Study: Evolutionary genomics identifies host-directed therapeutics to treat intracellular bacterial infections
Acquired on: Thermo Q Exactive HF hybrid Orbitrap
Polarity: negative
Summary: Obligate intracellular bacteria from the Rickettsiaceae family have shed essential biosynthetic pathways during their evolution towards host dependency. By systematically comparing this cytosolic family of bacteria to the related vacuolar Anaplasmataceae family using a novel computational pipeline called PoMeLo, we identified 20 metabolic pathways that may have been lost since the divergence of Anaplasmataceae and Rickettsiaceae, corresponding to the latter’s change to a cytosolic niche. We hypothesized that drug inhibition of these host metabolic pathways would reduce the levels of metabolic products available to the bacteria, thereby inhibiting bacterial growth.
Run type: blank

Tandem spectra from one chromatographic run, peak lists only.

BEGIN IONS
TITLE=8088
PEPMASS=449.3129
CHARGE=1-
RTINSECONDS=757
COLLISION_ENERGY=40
57.3079 64
57.3586 72
85.5414 65
90.6897 67
139.7831 65
216.3457 86
301.7954 100
END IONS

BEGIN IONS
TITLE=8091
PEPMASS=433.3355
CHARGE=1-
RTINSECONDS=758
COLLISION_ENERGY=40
59.0125 100
301.7909 4
END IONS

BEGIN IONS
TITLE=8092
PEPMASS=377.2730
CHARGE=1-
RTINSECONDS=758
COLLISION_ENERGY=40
61.9871 54
115.9196 87
130.0179 46
293.3681 49
301.7898 100
END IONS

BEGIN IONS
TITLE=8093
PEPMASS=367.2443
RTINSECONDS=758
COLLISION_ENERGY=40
57.9847 91
124.9184 95
201.7834 100
END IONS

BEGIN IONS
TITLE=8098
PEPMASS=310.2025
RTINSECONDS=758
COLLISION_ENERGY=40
96.9591 6
98.0235 100
248.2017 14
266.2135 22
292.1939 5
301.7952 9
310.2068 11
END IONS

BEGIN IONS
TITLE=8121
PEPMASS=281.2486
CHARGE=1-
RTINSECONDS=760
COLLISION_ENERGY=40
115.9207 1
281.2486 100
END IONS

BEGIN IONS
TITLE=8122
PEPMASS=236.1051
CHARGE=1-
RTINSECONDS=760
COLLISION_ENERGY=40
59.0126 32
79.9561 7
83.1200 6
114.1376 6
125.1681 5
148.0520 9
177.0913 40
192.1155 30
217.0872 7
236.1046 100
END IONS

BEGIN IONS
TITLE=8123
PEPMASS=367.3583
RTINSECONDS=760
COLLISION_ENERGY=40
52.3169 7
80.2482 7
107.4521 7
215.7412 8
301.8024 16
367.3584 100
END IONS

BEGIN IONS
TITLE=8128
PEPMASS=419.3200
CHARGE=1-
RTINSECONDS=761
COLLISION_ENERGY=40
59.0128 77
159.8481 28
182.9081 23
182.9637 23
272.1520 25
301.7889 100
319.0061 27
END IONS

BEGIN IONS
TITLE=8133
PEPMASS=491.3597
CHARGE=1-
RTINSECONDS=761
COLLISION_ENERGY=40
102.0581 65
262.2239 86
301.8030 100
479.8011 85
END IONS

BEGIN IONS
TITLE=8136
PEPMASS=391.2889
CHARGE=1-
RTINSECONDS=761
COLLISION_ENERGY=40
59.0126 100
END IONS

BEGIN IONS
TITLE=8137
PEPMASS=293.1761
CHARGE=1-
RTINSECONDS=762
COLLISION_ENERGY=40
71.0126 7
96.9589 7
136.0886 14
177.0916 5
192.1151 18
193.1592 29
205.1235 6
220.1463 48
221.1290 3
221.1543 100
236.1051 74
249.1850 11
293.1763 30
END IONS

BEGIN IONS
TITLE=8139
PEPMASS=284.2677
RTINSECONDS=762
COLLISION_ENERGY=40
65.0092 3
198.2613 3
284.2678 100
END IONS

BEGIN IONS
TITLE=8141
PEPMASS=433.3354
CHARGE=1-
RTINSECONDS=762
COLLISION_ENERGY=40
59.0125 100
301.7736 4
301.8144 5
END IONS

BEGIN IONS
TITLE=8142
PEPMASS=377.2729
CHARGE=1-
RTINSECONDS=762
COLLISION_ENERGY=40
115.9193 100
116.9302 18
158.9747 24
264.7535 17
277.9447 20
301.7921 41
END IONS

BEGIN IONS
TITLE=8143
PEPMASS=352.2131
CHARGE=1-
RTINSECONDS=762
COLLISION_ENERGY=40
59.0127 42
64.0060 25
65.9941 26
99.0803 32
107.1277 27
193.1590 37
201.0922 29
221.1549 70
235.1210 57
266.2124 100
301.8032 55
310.2018 33
END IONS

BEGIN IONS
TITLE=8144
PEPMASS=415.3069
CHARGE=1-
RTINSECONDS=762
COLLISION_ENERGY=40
59.0126 100
END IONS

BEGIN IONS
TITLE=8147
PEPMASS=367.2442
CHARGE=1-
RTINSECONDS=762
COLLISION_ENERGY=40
57.9384 47
61.9872 36
127.9633 32
196.9813 35
301.7987 100
END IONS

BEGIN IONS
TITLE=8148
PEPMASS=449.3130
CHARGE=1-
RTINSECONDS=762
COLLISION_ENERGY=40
51.7492 62
54.2101 64
69.3219 58
80.1398 61
164.3373 62
168.0636 70
301.7982 100
END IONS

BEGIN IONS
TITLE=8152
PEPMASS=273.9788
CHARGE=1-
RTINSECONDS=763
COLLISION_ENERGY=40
51.0448 3
59.0126 100
61.9872 5
99.9250 9
115.9200 8
116.9268 6
158.9379 26
203.9718 40
217.1109 6
229.9895 16
230.0237 4
260.9712 8
271.2145 4
END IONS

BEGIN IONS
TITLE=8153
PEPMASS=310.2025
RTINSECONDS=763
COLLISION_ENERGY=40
81.9072 8
98.0235 100
206.1477 8
248.2025 17
266.2139 18
301.7927 17
END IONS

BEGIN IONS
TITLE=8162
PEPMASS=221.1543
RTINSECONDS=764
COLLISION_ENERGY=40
59.0128 3
61.0360 3
74.0604 3
77.9469 3
139.0005 9
178.0143 3
221.1543 100
END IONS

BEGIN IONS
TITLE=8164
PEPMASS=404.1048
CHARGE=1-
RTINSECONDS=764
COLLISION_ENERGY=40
61.9871 100
84.4087 6
94.6787 6
END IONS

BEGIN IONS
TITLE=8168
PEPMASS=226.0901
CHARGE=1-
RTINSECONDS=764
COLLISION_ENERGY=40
57.0334 5
60.9738 22
76.9688 7
166.0320 22
184.0428 100
END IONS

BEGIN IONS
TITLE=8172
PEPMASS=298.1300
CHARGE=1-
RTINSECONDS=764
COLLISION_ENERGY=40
60.9738 35
166.0323 20
182.0274 5
184.0427 100
298.1279 10
END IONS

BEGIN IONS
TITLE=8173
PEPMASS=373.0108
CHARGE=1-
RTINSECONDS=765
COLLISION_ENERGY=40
59.0125 100
127.0000 99
141.0158 69
209.0048 7
223.0195 4
301.7884 4
END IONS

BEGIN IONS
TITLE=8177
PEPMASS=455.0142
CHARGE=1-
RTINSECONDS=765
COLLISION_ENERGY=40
59.0126 100
82.8752 5
127.0001 81
136.1512 5
141.0158 85
197.8417 5
209.0041 14
291.0100 6
301.7903 9
END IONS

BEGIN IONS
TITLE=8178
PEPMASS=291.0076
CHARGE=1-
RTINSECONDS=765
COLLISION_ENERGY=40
59.0125 100
72.9918 4
127.0003 92
141.0159 42
END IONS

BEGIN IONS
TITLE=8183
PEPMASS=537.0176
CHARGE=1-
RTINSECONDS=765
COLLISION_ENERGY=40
59.0128 100
127.0004 89
141.0163 84
210.2691 25
286.8020 25
301.7968 47
350.7833 24
363.6743 22
449.6791 24
467.3225 24
END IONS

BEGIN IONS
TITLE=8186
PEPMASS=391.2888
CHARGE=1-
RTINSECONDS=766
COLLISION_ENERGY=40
59.0126 100
85.7627 7
92.6272 6
102.2586 5
106.6703 7
112.6334 7
125.7171 6
198.5303 6
301.7991 10
373.5789 5
END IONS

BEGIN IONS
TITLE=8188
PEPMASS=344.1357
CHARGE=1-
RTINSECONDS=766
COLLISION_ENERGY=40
50.0217 46
74.2455 50
301.7920 100
END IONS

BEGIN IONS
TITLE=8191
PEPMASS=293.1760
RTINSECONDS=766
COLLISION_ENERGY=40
53.0799 15
136.0888 29
177.0904 23
191.1303 17
192.1148 24
193.1590 60
220.1457 75
221.1542 100
236.1053 56
249.1864 22
293.1751 48
END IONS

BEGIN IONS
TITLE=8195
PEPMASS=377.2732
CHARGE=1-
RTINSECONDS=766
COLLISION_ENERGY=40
56.3660 52
58.8468 46
66.1048 55
69.4882 55
89.4609 54
128.1934 57
179.5735 49
301.7896 100
303.1750 56
END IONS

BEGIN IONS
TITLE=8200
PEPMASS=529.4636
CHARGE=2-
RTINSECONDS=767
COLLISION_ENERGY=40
83.6195 8
88.0966 8
190.2469 8
200.9444 10
227.3954 8
241.8168 8
282.9518 11
301.7711 16
301.8048 9
338.1855 9
413.1837 10
529.4611 100
END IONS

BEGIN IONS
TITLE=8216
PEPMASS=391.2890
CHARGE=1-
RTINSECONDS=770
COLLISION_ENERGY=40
50.1594 7
59.0125 100
61.4963 6
81.1788 8
82.6658 6
96.7999 7
105.6292 8
139.4787 7
285.5497 7
301.7861 19
349.7695 8
END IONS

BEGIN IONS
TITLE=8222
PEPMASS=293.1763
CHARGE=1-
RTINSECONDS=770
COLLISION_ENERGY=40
106.8614 14
136.0878 26
193.1589 48
220.1469 43
221.1540 100
236.1045 61
274.8834 17
293.1780 33
END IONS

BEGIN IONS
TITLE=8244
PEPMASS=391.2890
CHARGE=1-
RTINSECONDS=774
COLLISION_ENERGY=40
50.0741 8
53.0581 10
59.0126 100
159.0512 10
189.9157 10
216.1040 10
241.0961 11
301.7936 23
END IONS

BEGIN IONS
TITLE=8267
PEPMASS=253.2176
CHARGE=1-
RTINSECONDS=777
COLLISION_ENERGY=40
72.9810 1
253.2171 100
END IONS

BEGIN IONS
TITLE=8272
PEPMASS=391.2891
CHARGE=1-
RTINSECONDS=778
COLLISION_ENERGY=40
59.0125 100
93.0336 11
107.0454 10
113.1341 10
218.1995 10
301.7780 20
END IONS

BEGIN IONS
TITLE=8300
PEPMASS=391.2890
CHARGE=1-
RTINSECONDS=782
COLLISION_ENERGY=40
59.0125 100
68.9154 10
223.1205 12
261.0467 11
301.7871 20
END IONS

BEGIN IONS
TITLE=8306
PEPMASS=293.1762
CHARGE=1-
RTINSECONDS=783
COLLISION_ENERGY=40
136.0886 28
177.0910 13
192.1144 19
193.1588 53
193.2356 11
205.2101 10
220.1462 50
221.1543 100
236.1051 67
249.1869 20
274.8820 17
291.1845 9
293.1770 44
END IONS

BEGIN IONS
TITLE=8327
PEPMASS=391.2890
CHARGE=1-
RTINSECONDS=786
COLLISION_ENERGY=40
59.0126 100
134.0598 10
150.0831 10
215.0715 10
301.7984 21
320.9942 12
END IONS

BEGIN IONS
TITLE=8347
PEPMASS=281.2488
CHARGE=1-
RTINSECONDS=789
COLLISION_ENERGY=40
173.0962 1
281.2485 100
END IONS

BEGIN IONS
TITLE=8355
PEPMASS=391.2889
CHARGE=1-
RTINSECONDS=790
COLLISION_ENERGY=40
59.0126 100
238.0415 11
301.7740 12
358.8319 9
376.2995 11
END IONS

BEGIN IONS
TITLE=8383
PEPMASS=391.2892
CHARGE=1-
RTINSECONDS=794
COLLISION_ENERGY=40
59.0126 100
79.9191 10
225.0947 11
277.9643 12
301.7939 24
313.6650 12
313.9642 11
342.3107 11
END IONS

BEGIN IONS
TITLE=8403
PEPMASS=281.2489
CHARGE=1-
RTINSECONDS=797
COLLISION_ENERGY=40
65.9671 1
281.2484 100
END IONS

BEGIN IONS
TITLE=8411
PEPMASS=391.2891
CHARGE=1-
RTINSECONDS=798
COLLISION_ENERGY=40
55.8921 9
59.0125 100
91.1086 9
105.0781 9
153.0492 9
301.7772 20
END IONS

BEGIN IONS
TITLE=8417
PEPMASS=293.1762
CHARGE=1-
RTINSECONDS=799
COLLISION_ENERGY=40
96.9594 17
136.0886 27
192.1161 15
193.1590 76
220.1470 47
221.1548 100
236.1048 63
249.1869 21
274.8820 21
293.1768 52
END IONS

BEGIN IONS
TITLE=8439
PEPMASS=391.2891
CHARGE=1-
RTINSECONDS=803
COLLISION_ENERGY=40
59.0125 100
176.0263 7
301.7853 11
330.9368 7
335.2039 7
343.3780 7
END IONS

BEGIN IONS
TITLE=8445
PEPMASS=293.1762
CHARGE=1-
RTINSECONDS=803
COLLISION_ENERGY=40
92.0888 11
136.0885 42
192.1151 29
193.1586 91
220.1460 62
221.1541 100
236.1049 90
249.1865 35
274.8822 21
293.1766 71
END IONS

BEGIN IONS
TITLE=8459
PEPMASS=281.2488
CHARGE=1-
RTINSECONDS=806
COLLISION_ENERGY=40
70.3106 1
281.2484 100
END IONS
